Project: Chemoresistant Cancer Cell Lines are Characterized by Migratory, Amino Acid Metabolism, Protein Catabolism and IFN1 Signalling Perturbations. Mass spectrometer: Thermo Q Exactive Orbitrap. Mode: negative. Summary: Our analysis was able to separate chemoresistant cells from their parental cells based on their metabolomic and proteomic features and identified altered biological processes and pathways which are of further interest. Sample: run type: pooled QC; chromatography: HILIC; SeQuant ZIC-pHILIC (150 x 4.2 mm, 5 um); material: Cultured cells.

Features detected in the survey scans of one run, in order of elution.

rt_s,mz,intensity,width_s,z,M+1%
317,281.850,3.3e6,69,-,-
317,116.071,4.5e5,56,-,-
318,113.989,1.3e6,65,-,-
319,374.779,1.0e6,69,-,-
320,101.060,1.3e6,30,-,-
320,300.758,1.0e6,85,-,-
320,285.846,7.3e5,61,-,-
320,301.732,4.1e5,17,-,-
322,305.728,5.8e5,53,-,-
331,274.801,2.6e6,116,-,-
332,98.934,2.0e6,34,-,-
334,463.711,4.6e5,58,-,-
336,351.101,3.5e6,42,-,-
336,625.326,4.6e5,25,-,-
337,202.108,4.5e5,6,-,-
337,459.715,4.2e5,57,-,-
337,182.045,4.1e5,12,-,-
338,301.813,7.9e5,41,-,-
338,100.985,6.3e5,71,-,-
338,309.107,5.3e5,38,-,-
338,390.746,4.2e5,41,-,-
339,295.865,1.4e6,48,-,-
339,159.066,1.1e6,9,-,-
339,299.862,3.9e5,37,-,-
340,201.918,3.9e5,52,-,-
340,382.701,3.8e5,63,-,-
340,192.066,2.2e6,8,1,12
340,386.698,6.4e5,83,-,-
343,308.115,2.0e6,40,-,-
343,413.023,8.4e5,51,-,-
343,386.796,5.9e5,32,-,-
343,384.798,5.5e5,22,-,-
344,165.055,5.3e5,10,-,-
346,297.864,1.2e6,51,-,-
348,352.105,7.6e5,35,-,-
349,415.021,4.1e5,41,-,-
352,389.691,1.4e6,102,-,-
354,363.733,6.2e5,92,-,-
354,205.812,3.8e5,16,-,-
356,365.731,9.5e5,146,-,-
357,276.799,3.2e6,124,-,-
357,297.766,8.2e5,85,-,-
358,478.624,1.1e6,103,-,-
360,199.884,3.1e6,78,-,-
360,171.871,1.6e6,85,-,-
361,169.873,1.7e6,80,-,-
361,176.867,8.2e5,57,-,-
361,178.866,8.0e5,39,-,-
362,98.934,2.1e6,27,-,-
364,203.879,6.7e5,53,-,-
364,89.941,5.3e5,25,-,-
365,141.920,5.8e5,35,-,-
366,201.114,3.8e5,7,-,-
370,155.876,6.4e5,72,-,-
371,185.887,1.2e6,67,-,-
372,201.882,2.6e6,82,-,-
372,89.941,5.3e5,7,-,-
376,183.889,1.3e6,72,-,-
377,159.066,1.0e6,7,-,-
377,259.782,5.1e5,47,-,-
377,202.108,4.0e5,6,-,-
378,217.895,7.1e5,64,-,-
378,187.885,4.5e5,29,-,-
378,473.631,4.1e5,16,-,-
379,290.814,2.8e6,83,1,8
380,89.941,5.9e5,9,-,-
380,476.625,3.5e6,107,1,7
380,215.897,2.9e6,67,-,-
380,470.631,2.3e6,98,-,-
380,379.747,1.1e6,70,-,-
381,288.816,2.3e6,82,-,-
381,306.828,8.4e5,58,-,-
381,173.869,4.6e5,44,-,-
382,301.045,4.3e5,43,-,-
385,188.986,8.0e5,30,-,-
385,165.055,3.9e5,25,-,-
386,213.899,3.3e6,71,-,-
386,302.832,1.3e6,69,-,-
386,218.793,5.8e5,71,-,-
387,304.830,1.8e6,67,-,-
387,191.835,1.1e6,79,-,-
387,475.629,4.4e5,58,-,-
391,201.113,1.2e6,10,-,-
392,236.759,3.3e6,59,-,-
392,89.941,5.5e5,12,-,-
393,121.949,6.6e5,83,-,-
394,201.190,6.8e5,7,-,-
395,328.664,5.3e5,29,-,-
396,96.935,3.3e6,14,-,-
396,223.843,5.4e5,78,-,-
397,654.490,9.7e5,51,-,-
397,377.749,6.9e5,70,-,-
397,468.679,4.0e5,58,-,-
398,201.185,1.9e6,5,-,-
398,201.124,1.1e6,27,-,-
398,201.108,9.1e5,6,-,-
399,201.134,1.9e6,28,-,-
399,387.980,4.0e5,28,-,-
400,201.169,2.2e6,26,-,-
400,210.882,1.7e6,79,-,-
400,381.744,8.3e5,62,-,-
400,153.878,6.7e5,71,-,-
400,389.978,5.5e5,20,-,-
400,208.884,1.8e6,78,-,-
400,119.951,1.4e6,79,-,-
400,290.082,1.2e6,23,-,-
400,299.047,5.8e5,24,-,-
400,478.910,5.3e5,17,-,-
400,207.865,3.8e5,19,-,-
401,189.837,2.6e6,77,-,-
401,494.591,2.3e6,34,-,-
401,488.598,9.6e5,10,-,-
401,652.492,9.1e5,51,-,-
401,297.816,8.0e5,51,-,-
401,238.756,6.7e5,41,-,-
401,263.071,6.5e5,20,-,-
401,585.521,5.2e5,51,-,-
401,223.131,3.9e5,24,-,-
402,563.560,2.4e6,58,-,-
402,565.558,1.8e6,59,-,-
402,490.640,7.9e5,51,-,-
402,89.941,6.9e5,20,-,-
402,309.783,3.9e5,25,-,-
403,201.174,1.9e6,16,-,-
403,567.556,7.5e5,58,-,-
403,180.872,6.1e5,77,-,-
403,334.657,5.4e5,43,-,-
403,212.880,5.1e5,69,-,-
403,352.003,4.9e5,29,-,-
403,354.002,4.3e5,16,-,-
403,292.080,4.1e5,28,-,-
404,476.912,4.1e5,28,-,-
405,484.647,7.1e5,34,-,-
405,199.134,6.2e5,31,-,-
405,579.574,5.8e5,39,-,-
405,393.762,4.7e5,65,-,-
406,201.186,1.1e6,5,-,-
406,465.662,4.4e5,25,-,-
407,96.935,3.4e6,5,-,-
407,312.776,1.3e6,72,-,-
408,332.659,7.7e5,56,-,-
408,743.423,4.7e5,17,-,-
408,456.661,4.3e5,16,-,-
409,221.845,3.5e6,80,-,-
409,330.662,8.9e5,20,-,-
409,559.564,7.1e5,43,-,-
409,395.759,4.3e5,18,-,-
410,96.935,3.3e6,9,-,-
410,399.710,2.9e6,61,-,-
410,187.839,2.2e6,79,-,-
410,561.562,1.8e6,71,-,-
410,486.645,1.5e6,54,-,-
410,401.705,1.2e6,61,-,-
410,650.494,7.5e5,34,-,-
410,171.139,4.5e5,25,-,-
411,299.815,1.0e6,69,-,-
411,201.113,7.6e5,8,-,-
411,317.884,6.3e5,10,-,-
411,454.664,5.8e5,42,-,-
411,242.175,4.4e5,21,-,-
412,178.873,6.7e5,81,-,-
412,315.886,4.9e5,9,-,-
412,406.816,4.2e5,17,-,-
412,265.147,3.8e5,47,-,-
413,488.643,1.5e6,56,-,-
413,293.176,1.4e6,72,-,-
413,241.217,4.1e5,45,-,-
414,388.748,5.0e5,25,-,-
414,224.878,4.5e5,34,-,-
415,199.170,1.2e6,62,-,-
415,228.204,5.6e5,32,-,-
415,201.186,5.2e5,6,-,-
415,317.807,4.1e5,23,-,-
416,395.714,1.7e6,61,-,-
416,577.575,7.4e5,42,-,-
416,313.811,7.2e5,22,-,-
416,575.577,5.4e5,48,-,-
416,672.456,4.4e5,19,-,-
417,585.203,1.0e6,26,-,-
417,496.589,8.9e5,13,-,-
417,299.796,6.3e5,27,-,-
417,741.426,4.6e5,46,-,-
417,381.202,4.5e5,57,-,-
417,388.726,4.5e5,14,-,-
418,515.328,3.0e6,25,1,21
418,315.809,9.5e5,30,-,-
418,143.107,5.1e5,30,-,-
418,201.118,3.9e5,6,-,-
419,581.526,1.0e6,34,-,-
419,301.794,8.8e5,24,1,27
419,230.827,4.9e5,14,-,-
419,226.877,4.7e5,14,-,-
419,294.179,4.2e5,41,-,-
420,397.712,3.6e6,62,-,-
420,391.284,2.0e6,13,1,43
420,587.200,1.1e6,26,-,-
420,171.102,8.4e5,15,-,-
420,154.087,8.3e5,14,-,-
420,579.527,8.3e5,26,-,-
420,589.198,5.3e5,20,-,-
